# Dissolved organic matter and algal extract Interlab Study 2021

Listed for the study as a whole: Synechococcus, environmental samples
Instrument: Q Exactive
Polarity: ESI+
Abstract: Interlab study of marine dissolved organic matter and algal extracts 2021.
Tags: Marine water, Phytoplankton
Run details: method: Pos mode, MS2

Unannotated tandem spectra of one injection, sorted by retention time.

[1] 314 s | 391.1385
```
1) 149.023  999
2) 373.127  742
3) 373.174  658
4) 359.121  606
5) 345.135  598
6) 109.065  592
7) 374.163  589
8) 285.111  553
9) 257.116  539
10) 313.108  528
```

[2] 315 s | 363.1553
```
1) 363.152  999
2) 345.142  479
3) 331.128  384
4) 317.141  294
5) 303.129  236
6) 285.116  224
7) 257.115  217
8) 346.127  213
9) 271.134  212
10) 299.130  191
```

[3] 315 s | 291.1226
```
1) 231.099  999
2) 246.112  905
3) 203.106  875
4) 245.116  868
5) 157.101  858
6) 274.108  730
7) 199.112  648
8) 185.096  647
9) 189.091  643
10) 213.091  638
```

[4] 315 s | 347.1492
```
1) 301.145  999
2) 329.143  732
3) 171.116  694
4) 315.135  680
5) 227.106  657
6) 287.132  655
7) 213.091  630
8) 283.136  616
9) 145.101  615
10) 199.111  593
```

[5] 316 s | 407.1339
```
1) 389.168  999
2) 375.157  833
3) 407.137  659
4) 315.127  656
5) 390.156  605
6) 343.157  593
7) 107.086  554
8) 109.065  535
9) 301.110  527
10) 255.102  521
```

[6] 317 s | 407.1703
```
1) 389.169  999
2) 375.154  818
3) 315.128  691
4) 159.081  573
5) 329.142  572
6) 107.086  566
7) 389.125  566
8) 283.133  565
9) 343.155  549
10) 109.065  542
```

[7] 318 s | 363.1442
```
1) 345.139  999
2) 317.141  705
3) 331.127  699
4) 229.121  596
5) 257.116  569
6) 285.115  561
7) 303.129  540
8) 271.135  536
9) 157.101  504
10) 243.101  496
```

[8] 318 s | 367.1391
```
1) 335.121  999
2) 321.130  996
3) 215.107  947
4) 349.129  901
5) 303.125  880
6) 109.065  830
7) 189.091  828
8) 159.080  776
9) 201.091  771
10) 229.121  770
```

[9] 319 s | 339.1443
```
1) 322.130  999
2) 95.086  872
3) 294.170  872
4) 175.112  864
5) 203.107  853
6) 215.107  824
7) 262.107  810
8) 119.086  796
9) 275.128  763
10) 280.119  738
```

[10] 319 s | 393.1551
```
1) 375.148  999
2) 361.137  859
3) 329.140  796
4) 315.125  731
5) 333.140  711
6) 376.136  675
7) 269.117  649
8) 227.107  550
9) 347.154  543
10) 241.122  533
```

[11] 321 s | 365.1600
```
1) 333.144  999
2) 347.153  597
3) 348.146  555
4) 301.145  514
5) 287.130  514
6) 305.143  492
7) 157.101  482
8) 217.086  466
9) 185.096  466
10) 199.112  464
```

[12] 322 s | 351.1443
```
1) 333.136  999
2) 319.124  949
3) 273.114  904
4) 287.129  868
5) 245.116  832
6) 305.140  810
7) 157.101  690
8) 334.129  677
9) 306.136  661
10) 217.086  650
```

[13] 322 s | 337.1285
```
1) 305.112  999
2) 245.092  964
3) 203.107  912
4) 277.110  882
5) 319.120  878
6) 231.099  834
7) 291.124  806
8) 259.095  734
9) 273.114  725
10) 93.071  702
```

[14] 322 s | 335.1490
```
1) 317.142  999
2) 303.134  947
3) 215.106  720
4) 271.134  696
5) 229.122  687
6) 318.135  650
7) 257.118  621
8) 157.101  596
9) 229.086  596
10) 289.146  587
```

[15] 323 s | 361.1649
```
1) 343.157  999
2) 315.125  976
3) 241.122  884
4) 301.112  852
5) 344.152  788
6) 227.107  771
7) 213.090  767
8) 119.086  730
9) 95.050  729
10) 343.116  727
```

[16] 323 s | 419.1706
```
1) 419.174  999
2) 81.071  355
3) 401.167  339
4) 107.086  321
5) 109.065  312
6) 313.146  300
7) 387.155  269
8) 373.167  259
9) 121.065  255
10) 83.050  245
```

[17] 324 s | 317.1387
```
1) 200.038  999
2) 140.017  521
3) 229.122  511
4) 271.134  508
5) 211.112  465
6) 299.130  455
7) 257.120  437
8) 157.101  428
9) 172.043  387
10) 257.061  373
```

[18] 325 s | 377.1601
```
1) 359.154  999
2) 345.143  849
3) 109.065  708
4) 331.155  687
5) 299.131  662
6) 157.101  649
7) 317.144  626
8) 271.134  614
9) 183.117  612
10) 213.126  607
```

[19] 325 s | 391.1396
```
1) 391.137  999
2) 149.023  764
3) 285.114  671
4) 359.119  625
5) 86.097  617
6) 373.127  615
7) 345.135  572
8) 199.112  547
9) 135.080  540
10) 327.124  503
```

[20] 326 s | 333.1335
```
1) 287.130  999
2) 199.112  856
3) 315.129  845
4) 301.118  810
5) 227.105  785
6) 273.118  744
7) 157.101  675
8) 107.086  652
9) 185.096  629
10) 213.128  610
```

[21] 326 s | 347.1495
```
1) 301.145  999
2) 227.107  919
3) 99.045  896
4) 241.122  845
5) 329.139  769
6) 283.133  729
7) 287.130  666
8) 213.091  665
9) 171.117  663
10) 199.112  658
```

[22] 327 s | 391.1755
```
1) 149.024  999
2) 86.097  767
3) 299.128  722
4) 345.134  691
5) 374.161  678
6) 373.170  649
7) 197.096  633
8) 285.114  585
9) 373.131  551
10) 313.109  549
```

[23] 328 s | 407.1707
```
1) 389.169  999
2) 375.155  814
3) 287.128  665
4) 389.125  651
5) 241.087  602
6) 329.143  593
7) 109.066  590
8) 135.081  551
9) 301.109  545
10) 229.087  542
```

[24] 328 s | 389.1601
```
1) 86.097  999
2) 343.158  904
3) 215.140  838
4) 371.153  651
5) 325.144  613
6) 357.142  582
7) 283.135  575
8) 157.102  570
9) 171.117  569
10) 119.086  544
```

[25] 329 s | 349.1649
```
1) 303.125  999
2) 317.111  999
3) 243.100  821
4) 285.114  798
5) 145.101  794
6) 173.096  782
7) 201.091  737
8) 215.105  720
9) 229.084  689
10) 331.158  686
```

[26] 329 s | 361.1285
```
1) 345.138  999
2) 331.127  815
3) 257.115  728
4) 317.141  687
5) 303.127  685
6) 285.114  657
7) 215.107  617
8) 271.134  601
9) 157.101  595
10) 211.112  542
```

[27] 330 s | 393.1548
```
1) 393.160  999
2) 269.118  531
3) 333.136  458
4) 361.137  447
5) 329.142  423
6) 287.128  396
7) 315.124  370
8) 347.151  360
9) 107.086  360
10) 357.103  352
```

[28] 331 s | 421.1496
```
1) 421.151  999
2) 403.135  779
3) 227.107  738
4) 315.124  717
5) 241.122  674
6) 86.097  669
7) 389.169  653
8) 95.050  648
9) 357.134  644
10) 269.117  644
```

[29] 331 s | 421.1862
```
1) 86.097  999
2) 109.065  961
3) 403.135  943
4) 315.125  937
5) 297.114  903
6) 241.123  886
7) 389.125  866
8) 95.050  853
9) 403.191  847
10) 227.106  830
```

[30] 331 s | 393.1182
```
1) 375.115  999
2) 375.149  992
3) 241.122  950
4) 361.139  941
5) 287.128  887
6) 333.137  876
7) 329.143  866
8) 315.126  852
9) 347.153  851
10) 215.107  837
```

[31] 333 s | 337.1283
```
1) 337.132  999
2) 231.101  588
3) 319.121  566
4) 259.095  455
5) 320.150  450
6) 273.148  436
7) 217.122  431
8) 291.124  430
9) 245.115  395
10) 217.086  394
```

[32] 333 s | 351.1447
```
1) 351.149  999
2) 305.140  457
3) 333.138  436
4) 245.117  427
5) 273.113  408
6) 231.101  391
7) 319.124  383
8) 287.128  374
9) 259.133  336
10) 291.128  328
```

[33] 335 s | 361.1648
```
1) 343.159  999
2) 146.072  914
3) 227.107  725
4) 105.071  693
5) 255.137  682
6) 315.126  660
7) 315.156  659
8) 131.086  643
9) 229.121  628
10) 199.112  621
```

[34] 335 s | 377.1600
```
1) 359.154  999
2) 345.144  784
3) 271.134  660
4) 81.071  644
5) 313.144  639
6) 331.157  620
7) 299.132  568
8) 109.065  558
9) 215.106  551
10) 93.070  549
```

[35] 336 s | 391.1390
```
1) 391.143  999
2) 70.066  599
3) 107.086  532
4) 149.024  520
5) 359.163  519
6) 345.174  504
7) 373.125  495
8) 345.137  475
9) 109.065  448
10) 374.165  443
```

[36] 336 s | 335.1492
```
1) 335.154  999
2) 303.133  494
3) 120.058  487
4) 317.140  436
5) 289.144  411
6) 271.133  384
7) 275.131  383
8) 215.106  374
9) 229.121  371
10) 173.096  369
```

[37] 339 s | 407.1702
```
1) 407.176  999
2) 389.164  565
3) 329.140  513
4) 255.101  445
5) 227.107  428
6) 241.121  420
7) 343.155  418
8) 283.133  390
9) 119.086  389
10) 213.092  379
```

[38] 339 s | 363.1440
```
1) 317.139  999
2) 285.113  908
3) 345.135  870
4) 331.127  862
5) 303.127  809
6) 271.134  791
7) 257.119  790
8) 299.129  764
9) 157.101  708
10) 243.099  672
```

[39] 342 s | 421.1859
```
1) 86.097  999
2) 109.065  884
3) 95.050  862
4) 119.086  840
5) 83.050  811
6) 343.118  806
7) 389.123  799
8) 227.106  789
9) 297.113  745
10) 255.102  730
```

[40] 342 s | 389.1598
```
1) 371.152  999
2) 241.122  901
3) 269.119  896
4) 123.081  803
5) 329.145  794
6) 227.108  784
7) 189.092  773
8) 343.157  757
9) 357.141  747
10) 109.066  739
```

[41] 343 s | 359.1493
```
1) 210.160  999
2) 136.076  826
3) 313.145  661
4) 135.080  605
5) 341.253  600
6) 107.086  586
7) 341.142  578
8) 114.067  553
9) 99.045  528
10) 102.055  528
```

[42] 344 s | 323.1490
```
1) 59.050  999
2) 291.133  758
3) 203.107  695
4) 305.141  680
5) 292.118  623
6) 245.117  623
7) 189.091  622
8) 217.086  601
9) 173.096  556
10) 217.122  556
```

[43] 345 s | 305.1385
```
1) 182.118  999
2) 259.133  833
3) 199.112  734
4) 287.130  644
5) 245.118  622
6) 171.117  614
7) 157.101  606
8) 185.096  594
9) 273.121  539
10) 274.108  520
```

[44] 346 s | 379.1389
```
1) 379.135  999
2) 333.134  622
3) 273.113  602
4) 241.122  585
5) 255.101  585
6) 227.107  580
7) 319.119  544
8) 301.108  539
9) 347.116  535
10) 213.090  513
```

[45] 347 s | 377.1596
```
1) 219.114  999
2) 359.151  696
3) 299.128  557
4) 271.133  524
5) 331.155  522
6) 99.045  445
7) 317.142  430
8) 285.149  402
9) 227.106  386
10) 215.106  378
```

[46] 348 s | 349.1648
```
1) 349.170  999
2) 331.155  561
3) 243.101  498
4) 215.106  497
5) 229.122  462
6) 289.108  414
7) 243.137  395
8) 303.127  392
9) 303.155  374
10) 201.091  369
```

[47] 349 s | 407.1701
```
1) 407.174  999
2) 329.140  454
3) 227.107  450
4) 389.164  449
5) 343.155  395
6) 375.153  381
7) 269.118  380
8) 283.133  367
9) 241.122  360
10) 93.071  353
```

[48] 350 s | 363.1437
```
1) 331.126  999
2) 317.140  799
3) 257.118  738
4) 345.135  721
5) 257.091  720
6) 215.106  694
7) 303.127  656
8) 93.070  615
9) 299.128  579
10) 119.086  566
```

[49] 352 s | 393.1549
```
1) 393.156  999
2) 301.144  557
3) 347.150  547
4) 361.135  531
5) 269.118  511
6) 315.124  509
7) 375.143  506
8) 333.135  500
9) 120.081  489
10) 287.128  436
```

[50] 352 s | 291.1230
```
1) 245.116  999
2) 231.103  971
3) 259.145  942
4) 185.096  938
5) 203.105  914
6) 217.121  892
7) 157.101  862
8) 171.117  749
9) 189.090  749
10) 199.112  699
```

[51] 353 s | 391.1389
```
1) 86.097  999
2) 120.081  871
3) 149.023  740
4) 359.160  640
5) 157.101  599
6) 109.065  595
7) 331.120  586
8) 107.086  572
9) 267.138  551
10) 373.169  548
```

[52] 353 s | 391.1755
```
1) 391.181  999
2) 120.081  667
3) 149.023  604
4) 86.097  588
5) 373.169  471
6) 285.149  399
7) 239.108  391
8) 271.133  385
9) 331.119  383
10) 105.070  381
```

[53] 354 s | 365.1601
```
1) 365.165  999
2) 287.128  548
3) 347.150  534
4) 301.144  437
5) 319.154  432
6) 259.133  412
7) 334.129  349
8) 333.102  338
9) 227.107  335
10) 245.116  328
```

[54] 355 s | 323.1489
```
1) 59.050  999
2) 305.140  898
3) 217.121  891
4) 292.119  878
5) 291.135  877
6) 217.085  847
7) 189.091  841
8) 245.116  831
9) 203.107  830
10) 161.096  783
```

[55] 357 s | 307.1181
```
1) 307.121  999
2) 201.091  751
3) 173.096  685
4) 247.094  640
5) 289.145  604
6) 159.080  602
7) 257.129  598
8) 145.101  580
9) 215.107  551
10) 261.147  544
```

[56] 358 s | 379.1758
```
1) 379.181  999
2) 158.060  976
3) 361.169  699
4) 273.113  620
5) 361.125  558
6) 301.108  558
7) 213.091  531
8) 362.163  500
9) 333.133  487
10) 319.120  476
```

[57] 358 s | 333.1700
```
1) 287.129  999
2) 273.115  877
3) 213.091  870
4) 301.116  822
5) 199.111  778
6) 171.117  769
7) 227.106  760
8) 241.122  752
9) 315.155  716
10) 273.149  706
```

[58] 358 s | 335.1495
```
1) 335.154  999
2) 317.140  452
3) 215.107  438
4) 229.122  431
5) 303.131  430
6) 289.144  406
7) 201.091  400
8) 173.096  379
9) 187.112  370
10) 257.119  368
```

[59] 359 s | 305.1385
```
1) 245.114  999
2) 259.132  886
3) 287.129  857
4) 182.118  827
5) 199.112  772
6) 157.101  692
7) 171.117  667
8) 173.096  665
9) 185.096  658
10) 217.122  654
```

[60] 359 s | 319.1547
```
1) 273.149  999
2) 199.111  986
3) 301.145  979
4) 213.091  971
5) 185.096  909
6) 227.107  850
7) 157.101  826
8) 171.117  824
9) 259.134  815
10) 213.128  808
```
